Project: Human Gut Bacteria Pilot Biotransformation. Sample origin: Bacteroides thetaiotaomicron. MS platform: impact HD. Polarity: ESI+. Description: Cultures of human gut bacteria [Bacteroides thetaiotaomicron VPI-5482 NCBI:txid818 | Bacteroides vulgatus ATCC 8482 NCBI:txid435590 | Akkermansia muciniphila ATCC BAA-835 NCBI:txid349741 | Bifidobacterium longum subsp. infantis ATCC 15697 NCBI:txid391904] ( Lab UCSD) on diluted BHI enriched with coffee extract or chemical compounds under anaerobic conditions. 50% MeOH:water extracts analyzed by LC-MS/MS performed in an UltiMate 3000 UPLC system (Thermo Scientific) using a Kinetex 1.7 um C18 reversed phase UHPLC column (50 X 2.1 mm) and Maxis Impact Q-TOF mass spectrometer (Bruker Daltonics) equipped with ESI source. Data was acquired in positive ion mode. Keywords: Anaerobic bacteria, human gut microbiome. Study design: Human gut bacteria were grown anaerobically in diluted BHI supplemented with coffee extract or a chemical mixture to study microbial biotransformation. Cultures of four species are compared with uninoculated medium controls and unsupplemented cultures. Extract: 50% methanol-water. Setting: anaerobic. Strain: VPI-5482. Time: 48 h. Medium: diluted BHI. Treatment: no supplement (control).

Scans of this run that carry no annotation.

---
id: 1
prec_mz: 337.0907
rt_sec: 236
m_z: [197.946,215.958,179.932,101.901,110.025,119.916,137.931,129.060,244.143,199.944,84.027,98.925,130.045,70.009,134.956,337.090,194.971,217.106,155.945,257.959,120.039,266.141,147.076,198.951,164.905,111.029,217.957,182.974,176.958]
int: [999,892,534,525,339,280,123,120,117,106,98,94,84,75,72,71,69,67,65,65,64,59,55,55,55,49,46,44,42]

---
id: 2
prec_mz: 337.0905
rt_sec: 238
m_z: [197.945,215.958,179.932,110.025,101.901,119.917,244.143,137.931,129.061,84.028,257.957,147.075,155.945,120.036,130.043,337.092,196.967,194.970,98.926,198.964,178.955,111.026,104.005,200.989,200.934,216.962,248.131,217.110,139.083]
int: [999,776,608,437,423,218,170,164,157,123,98,94,84,83,75,75,71,58,57,55,50,50,48,46,46,45,44,43,41]

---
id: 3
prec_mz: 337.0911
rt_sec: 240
m_z: [197.945,215.959,179.931,101.902,110.024,119.917,244.142,194.969,137.930,337.089,70.007,84.026,129.060,147.074,257.958,155.946,200.929,266.145,98.927,116.942,217.956,120.038,139.084,176.958,130.046]
int: [999,886,635,468,420,187,104,104,90,88,87,86,85,78,74,70,64,55,55,52,48,47,46,46,44]

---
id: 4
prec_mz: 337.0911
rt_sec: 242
m_z: [197.945,215.958,179.932,101.902,110.025,119.917,147.074,137.931,70.007,120.038,194.969,244.142,98.926,130.043,116.939,257.957,84.027,313.173,337.091,196.972,217.106,176.955,155.949,231.100]
int: [999,706,620,522,305,168,120,106,102,95,92,79,78,76,69,63,56,54,52,52,48,46,41,40]

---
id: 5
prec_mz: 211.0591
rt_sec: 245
m_z: [169.042,211.059,193.046,167.025,194.050,170.046,185.038,110.024,183.024,192.036,140.010,142.024,166.033,115.010,186.897]
int: [999,832,792,194,145,113,76,65,56,51,49,48,44,43,43]

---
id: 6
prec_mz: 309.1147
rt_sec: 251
m_z: [309.115,152.908,170.922,188.936,154.907,172.919,110.025,86.045,194.967,190.930,206.948,74.876,248.944,156.040,183.108,76.872,180.949,134.937,136.931,265.107,231.031,120.037]
int: [999,113,101,100,34,20,15,14,14,14,12,11,10,10,9,8,8,8,8,8,8,8]

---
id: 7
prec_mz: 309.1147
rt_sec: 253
m_z: [309.115,152.908,170.920,188.936,190.932,154.906,172.921,74.875,152.949,70.007,231.026,248.951,119.043,109.056,110.029,181.068,121.021,78.965,132.918,147.009]
int: [999,104,72,58,26,24,19,10,9,8,8,8,7,7,7,7,7,7,7,7]

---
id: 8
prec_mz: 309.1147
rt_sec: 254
m_z: [309.114,170.921,152.907,188.936,172.919,74.874,154.906,190.933,84.977,134.939,136.934,111.034,188.898,189.016,206.949,155.894,81.016,116.942,114.051,192.890,186.896]
int: [999,153,147,113,89,51,48,37,20,20,19,18,17,17,16,16,15,15,15,14,14]

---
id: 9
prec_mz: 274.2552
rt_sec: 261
m_z: [274.254,256.243,98.926,81.015,195.057,106.037,88.025,70.006,152.909,150.912,134.955,101.897,136.886,176.956,167.919,116.942,119.919,168.933,165.904,223.034,170.991]
int: [999,143,93,54,53,47,42,36,34,33,31,29,29,27,26,26,25,25,24,23,22]

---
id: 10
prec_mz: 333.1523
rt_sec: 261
m_z: [176.957,194.970,98.926,215.958,116.941,197.944,149.022,179.931,212.982,101.901,137.930,119.916,134.957,104.987,333.154,196.967,195.975,331.199,257.956,150.025,275.968,78.969,95.035,247.066,70.009,120.036,210.939,180.929]
int: [999,989,817,639,596,592,411,361,304,293,201,187,168,124,123,74,71,68,67,67,65,62,52,51,49,48,45,41]

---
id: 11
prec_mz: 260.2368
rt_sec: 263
m_z: [101.901,182.975,200.987,119.917,185.961,98.926,197.945,137.931,167.949,179.930,215.958,156.990,102.922,155.946,212.210,116.941,200.933,201.990,184.971,134.953,134.937,138.976,160.976,71.894,86.048,183.066,141.965,199.948,219.030]
int: [999,555,535,486,310,286,251,246,167,135,134,127,120,109,108,105,98,92,75,72,70,63,59,58,52,52,52,51,51]

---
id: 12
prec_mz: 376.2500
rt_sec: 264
m_z: [376.249,302.170,292.184,293.170,209.101,275.156,218.103,303.171,208.115,125.029,358.236,219.088,126.013,210.105]
int: [999,374,322,170,169,87,66,54,38,31,28,24,18,18]

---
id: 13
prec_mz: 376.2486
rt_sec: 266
m_z: [376.248,292.183,302.170,293.169,209.102,208.116,218.101,275.155,358.238,303.177,219.090,294.172,274.173,149.020,276.159,125.030,359.238,210.107,191.089,343.214,210.089]
int: [999,322,292,166,134,81,77,73,46,46,34,31,28,20,19,17,17,16,15,15,14]

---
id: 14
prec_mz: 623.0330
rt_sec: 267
m_z: [623.033,540.002,477.983,558.015,393.959,475.988,455.979,415.964,413.967,541.005,331.936,351.946,559.016,457.974]
int: [999,789,289,264,152,151,133,107,94,83,74,64,49,47]

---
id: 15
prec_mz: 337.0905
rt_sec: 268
m_z: [197.945,215.959,179.932,101.902,110.025,119.917,337.091,116.941,98.927,84.029,176.961,194.973,244.142,203.088,249.108,137.933,199.942,130.044,120.038,198.956,182.920,200.933,155.947,196.964,181.927,335.209,83.990,217.966,138.026,173.010,263.143,180.943,147.069,144.044,213.990]
int: [999,792,628,605,314,171,158,126,120,112,102,95,90,78,76,74,73,69,67,67,63,62,58,50,49,49,48,47,45,45,44,44,43,40,40]

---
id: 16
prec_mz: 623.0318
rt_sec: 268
m_z: [623.032,540.003,558.015,477.985,393.960,475.987,413.969,455.982,415.964,541.004,331.938,351.946,289.924,291.919,353.945,287.929,457.979]
int: [999,837,309,265,192,160,124,123,104,97,74,62,51,47,44,39,39]

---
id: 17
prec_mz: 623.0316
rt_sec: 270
m_z: [623.032,540.003,477.985,558.014,475.986,455.981,393.960,415.962,541.001,413.967,331.940,559.019,457.977,373.954,351.947,349.953]
int: [999,732,283,251,147,144,123,120,95,76,73,47,41,40,37,34]

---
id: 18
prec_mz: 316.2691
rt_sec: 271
m_z: [194.970,176.957,98.926,116.942,149.021,212.983,104.985,134.957,197.942,152.970,101.902,177.957,195.973,109.054,196.968,215.957,105.991,256.245,119.917,198.965,179.931,110.028]
int: [999,813,678,500,445,328,245,241,154,135,122,122,119,104,77,68,58,57,56,55,51,50]

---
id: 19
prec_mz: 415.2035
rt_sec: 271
m_z: [119.041,135.040,107.038,120.045]
int: [999,153,146,97]

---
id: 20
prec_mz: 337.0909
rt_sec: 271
m_z: [197.945,215.958,179.932,101.902,110.026,119.915,176.959,84.027,194.974,196.967,98.924,120.037,244.144,337.089,257.961,198.960,217.953,313.174,180.932,182.923,116.941,212.985,70.007,83.008,216.959,201.940,156.990,178.956,198.078]
int: [999,679,502,410,306,213,187,117,95,91,87,83,76,73,71,67,64,63,58,56,54,51,51,47,45,44,41,41,40]

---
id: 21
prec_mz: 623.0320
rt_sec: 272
m_z: [623.033,540.004,477.983,558.014,475.988,455.980,415.961,393.960,413.967,541.004,331.936,351.947,352.931,353.944,457.980,289.925]
int: [999,982,435,307,197,191,153,120,117,113,77,66,54,52,47,44]

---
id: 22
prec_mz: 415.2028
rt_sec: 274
m_z: [119.042,135.039,107.037,120.045,133.024,292.969,91.004,79.000]
int: [999,238,148,97,78,55,42,41]

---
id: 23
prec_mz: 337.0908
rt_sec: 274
m_z: [197.945,215.957,101.901,179.932,110.025,119.916,98.925,137.930,244.143,155.944,147.077,180.931,130.045,194.968,116.940,70.005,198.950,216.965,217.958,196.970,257.956,84.028,212.982,182.921,129.060,274.953,176.956,164.907]
int: [999,682,446,415,164,138,135,119,95,75,74,72,69,63,62,61,60,55,55,50,49,46,45,44,42,42,41,40]

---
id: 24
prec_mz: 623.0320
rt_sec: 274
m_z: [623.032,540.003,477.984,558.015,475.987,455.980,393.962,413.968,541.007,331.938,415.964,559.012,457.979,351.946,353.941,309.936,329.943]
int: [999,909,325,269,153,143,141,130,115,114,86,66,58,51,41,38,38]

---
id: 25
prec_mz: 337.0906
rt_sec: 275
m_z: [197.945,215.957,179.931,101.902,119.916,110.024,337.088,98.927,137.930,244.143,194.972,70.007,122.051,198.950,129.056,199.938,196.965,292.971,155.949,200.981,240.097,335.209,140.045,217.950,84.026,199.962,155.057,258.970,120.035,213.097,134.960]
int: [999,919,662,560,230,225,179,127,113,103,101,89,85,83,78,70,69,56,53,48,48,48,46,46,45,44,44,44,41,41,40]

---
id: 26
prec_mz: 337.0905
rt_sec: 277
m_z: [197.945,101.901,215.957,179.932,119.915,194.969,98.924,337.093,110.025,244.143,137.931,180.930,196.966,116.942,257.960,70.005,199.943,295.123,130.046,212.985,200.993,177.956,275.969,296.142,83.992]
int: [999,827,688,661,309,294,244,233,187,144,137,117,87,84,76,69,67,50,49,48,45,44,44,42,41]

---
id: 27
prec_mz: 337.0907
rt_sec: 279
m_z: [197.945,215.959,179.931,101.902,119.915,98.926,257.958,337.091,110.026,176.957,194.969,137.931,217.959,84.029,182.919,216.956,196.967,116.942,155.948,180.933,147.074,134.957,129.059,173.958,214.982,178.961,198.956,203.105]
int: [999,777,461,395,203,193,131,118,107,104,101,92,90,83,67,65,65,63,55,55,54,53,52,51,51,47,43,42]

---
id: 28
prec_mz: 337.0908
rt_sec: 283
m_z: [197.945,179.932,215.957,101.902,119.917,337.092,98.926,110.026,176.960,257.955,116.942,194.970,198.963,103.027,196.968,180.951,137.931,178.954,212.983,134.955,164.903,84.026,216.962,147.076,155.945,275.968,244.142,217.955,179.959,199.088,195.972]
int: [999,836,748,631,456,446,201,190,138,137,134,125,122,116,112,109,101,97,92,84,82,80,74,72,71,66,61,56,55,49,47]

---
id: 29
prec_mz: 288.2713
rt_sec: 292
m_z: [240.245,270.259,252.245,95.036,241.249,271.263,81.016,226.230,59.984,152.910]
int: [999,708,168,159,149,130,127,119,54,46]

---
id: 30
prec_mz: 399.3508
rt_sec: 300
m_z: [296.278,297.279,120.038,239.212]
int: [999,266,57,54]

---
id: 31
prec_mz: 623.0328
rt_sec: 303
m_z: [623.032,540.002,477.985,558.013,393.961,475.988,455.982,415.965,413.966,331.939,541.009,351.947,353.942,269.916,478.981,559.022,291.918,289.926]
int: [999,861,327,318,192,178,157,125,102,72,70,55,55,52,42,40,38,37]

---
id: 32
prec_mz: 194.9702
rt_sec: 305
m_z: [138.027,110.026,132.918,139.030]
int: [999,210,106,60]

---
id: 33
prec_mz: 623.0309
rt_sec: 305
m_z: [623.032,540.002,477.982,558.015,393.961,475.990,413.970,415.967,455.982,541.009,331.939,291.924,353.942,351.951,289.924,478.985,349.953,287.932]
int: [999,768,350,296,181,147,134,126,118,93,76,56,56,55,51,44,42,38]

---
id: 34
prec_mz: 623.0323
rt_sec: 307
m_z: [623.033,540.003,558.014,477.981,475.986,455.980,393.960,413.969,541.006,331.939,415.963,457.973,353.939,351.946,478.985,289.923,349.951]
int: [999,827,281,265,191,170,157,109,101,94,92,59,55,45,43,39,34]

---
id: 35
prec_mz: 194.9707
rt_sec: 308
m_z: [138.026,139.030,110.026,118.042,83.007,132.915]
int: [999,161,148,76,55,50]

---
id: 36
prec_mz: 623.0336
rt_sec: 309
m_z: [623.032,540.003,558.014,477.981,393.961,475.988,455.981,413.970,541.003,331.940,415.966,289.924,351.947,395.956,269.917,559.017,353.942,247.910]
int: [999,903,338,277,197,174,164,116,103,93,90,71,60,58,53,45,43,42]

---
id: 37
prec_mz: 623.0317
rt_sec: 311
m_z: [623.032,540.002,477.984,558.015,475.988,393.961,455.982,415.965,413.969,331.937,541.008,289.924,478.984,353.941,351.944,457.976]
int: [999,753,288,267,196,151,137,128,108,95,82,47,44,44,41,38]

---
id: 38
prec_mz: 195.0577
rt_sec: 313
m_z: [138.026,110.025,195.057,122.999,139.029,108.993,107.001,132.920,150.928,169.887]
int: [999,235,166,134,70,67,58,58,45,45]

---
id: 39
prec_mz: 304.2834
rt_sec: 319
m_z: [212.210,91.003,304.283,213.213,92.005,284.276]
int: [999,792,702,183,90,46]

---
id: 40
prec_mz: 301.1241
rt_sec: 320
m_z: [212.211,91.003,254.262,215.957]
int: [999,967,41,41]
